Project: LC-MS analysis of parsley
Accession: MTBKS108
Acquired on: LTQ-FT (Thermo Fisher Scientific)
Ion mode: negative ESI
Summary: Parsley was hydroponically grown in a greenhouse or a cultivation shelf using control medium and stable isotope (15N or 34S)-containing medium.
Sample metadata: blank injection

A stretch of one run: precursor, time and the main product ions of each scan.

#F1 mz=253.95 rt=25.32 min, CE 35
    (207.06) 20
    (208.05) 100
    (218.01) 10
    (226.12) 10
    (235.96) 46

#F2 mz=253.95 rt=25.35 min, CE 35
    (207.08) 58
    (207.94) 100
    (209.89) 10
    (215.85) 4
    (217.82) 10
    (235.94) 63

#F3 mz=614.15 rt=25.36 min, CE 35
    (483.61) 10
    (512.49) 45
    (524.34) 100
    (528.79) 49
    (545.89) 20
    (552.70) 33
    (568.10) 98
    (570.25) 29
    (570.96) 45
    (595.23) 60
    (595.96) 89
    (600.06) 31
    (601.67) 59

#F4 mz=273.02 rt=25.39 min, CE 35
    (226.99) 100
    (258.07) 4

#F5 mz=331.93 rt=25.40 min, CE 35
    (240.05) 18
    (285.92) 100
    (313.82) 8

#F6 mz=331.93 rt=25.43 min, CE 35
    (236.07) 4
    (240.01) 17
    (285.87) 100

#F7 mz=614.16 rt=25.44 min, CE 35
    (195.02) 25
    (307.02) 100
    (546.89) 32
    (568.08) 21
    (570.91) 68
    (575.34) 16
    (590.74) 31
    (591.68) 23
    (595.79) 21

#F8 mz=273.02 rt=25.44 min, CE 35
    (227.04) 100
    (258.02) 5

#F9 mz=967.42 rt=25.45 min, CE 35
    (807.40) 100

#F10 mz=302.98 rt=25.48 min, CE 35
    (257.04) 100
    (259.08) 5
    (285.00) 11

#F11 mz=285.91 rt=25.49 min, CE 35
    (239.94) 100
    (267.88) 7

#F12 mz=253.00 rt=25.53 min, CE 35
    (206.96) 100

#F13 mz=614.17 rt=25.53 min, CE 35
    (525.07) 53
    (549.01) 20
    (564.89) 7
    (567.72) 100
    (571.34) 15
    (585.77) 8
    (594.38) 31
    (596.73) 39
    (613.85) 12

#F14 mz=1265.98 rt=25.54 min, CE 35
    (1006.48) 23
    (1105.96) 94
    (1205.49) 100
    (1236.04) 34

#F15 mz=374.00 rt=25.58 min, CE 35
    (280.86) 7
    (282.00) 100
    (305.86) 6
    (327.33) 9
    (328.06) 63
    (329.92) 6
    (356.04) 26
    (373.80) 6

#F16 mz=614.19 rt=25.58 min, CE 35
    (301.34) 84
    (525.05) 50
    (529.82) 31
    (545.78) 41
    (547.96) 31
    (570.86) 100
    (577.80) 80
    (595.95) 99

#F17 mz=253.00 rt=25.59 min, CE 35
    (207.00) 100

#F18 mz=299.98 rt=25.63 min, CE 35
    (252.97) 12
    (254.11) 100
    (282.08) 6

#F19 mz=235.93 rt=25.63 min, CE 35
    (145.90) 99
    (148.01) 15
    (191.87) 100
    (221.09) 85

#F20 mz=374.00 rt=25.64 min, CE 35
    (277.86) 4
    (281.85) 75
    (301.41) 6
    (311.89) 5
    (328.05) 100
    (329.76) 4
    (355.99) 29

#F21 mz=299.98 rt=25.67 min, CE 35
    (207.95) 5
    (253.07) 25
    (254.00) 100
    (282.03) 8

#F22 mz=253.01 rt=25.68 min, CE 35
    (207.10) 100

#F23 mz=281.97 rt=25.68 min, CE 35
    (235.90) 100
    (238.01) 5

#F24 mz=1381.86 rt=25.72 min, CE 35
    (1381.51) 100

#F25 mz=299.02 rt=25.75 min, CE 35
    (253.03) 100

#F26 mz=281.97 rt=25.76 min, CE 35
    (235.94) 100
    (238.04) 5

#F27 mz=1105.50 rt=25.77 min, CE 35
    (1068.48) 100

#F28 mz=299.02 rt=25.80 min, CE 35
    (253.02) 100

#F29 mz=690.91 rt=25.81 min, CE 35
    (572.12) 27
    (644.50) 78
    (660.23) 100
    (672.38) 31
    (675.69) 95

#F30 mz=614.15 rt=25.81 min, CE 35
    (516.57) 19
    (526.37) 26
    (551.67) 53
    (554.96) 51
    (567.70) 100
    (585.24) 33
    (587.06) 76
    (595.84) 28
    (597.52) 41
    (606.97) 70

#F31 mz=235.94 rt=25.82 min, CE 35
    (145.87) 76
    (147.98) 12
    (191.85) 100
    (220.95) 77

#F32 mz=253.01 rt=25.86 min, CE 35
    (206.98) 100

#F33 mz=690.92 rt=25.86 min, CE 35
    (421.75) 6
    (589.72) 12
    (619.99) 11
    (628.88) 23
    (644.76) 100
    (658.28) 21
    (672.59) 23
    (673.73) 58
    (674.82) 10

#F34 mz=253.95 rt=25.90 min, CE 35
    (207.01) 44
    (208.03) 100
    (217.97) 12
    (235.94) 46

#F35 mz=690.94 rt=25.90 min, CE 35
    (497.21) 40
    (606.12) 23
    (641.82) 15
    (644.82) 100
    (645.86) 61
    (660.74) 39
    (672.59) 40
    (673.72) 72
    (690.77) 13

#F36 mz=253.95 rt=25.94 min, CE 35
    (207.02) 41
    (208.00) 100
    (209.82) 5
    (217.89) 16
    (235.98) 69

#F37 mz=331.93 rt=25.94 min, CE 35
    (239.93) 17
    (285.96) 100
    (314.03) 5

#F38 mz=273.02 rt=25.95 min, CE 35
    (227.03) 100
    (228.87) 6
    (255.09) 6
    (257.89) 6

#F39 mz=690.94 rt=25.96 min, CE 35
    (644.90) 50
    (649.29) 64
    (658.64) 100
    (659.68) 87

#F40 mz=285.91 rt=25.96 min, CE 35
    (239.95) 100
    (242.03) 7
    (267.81) 8
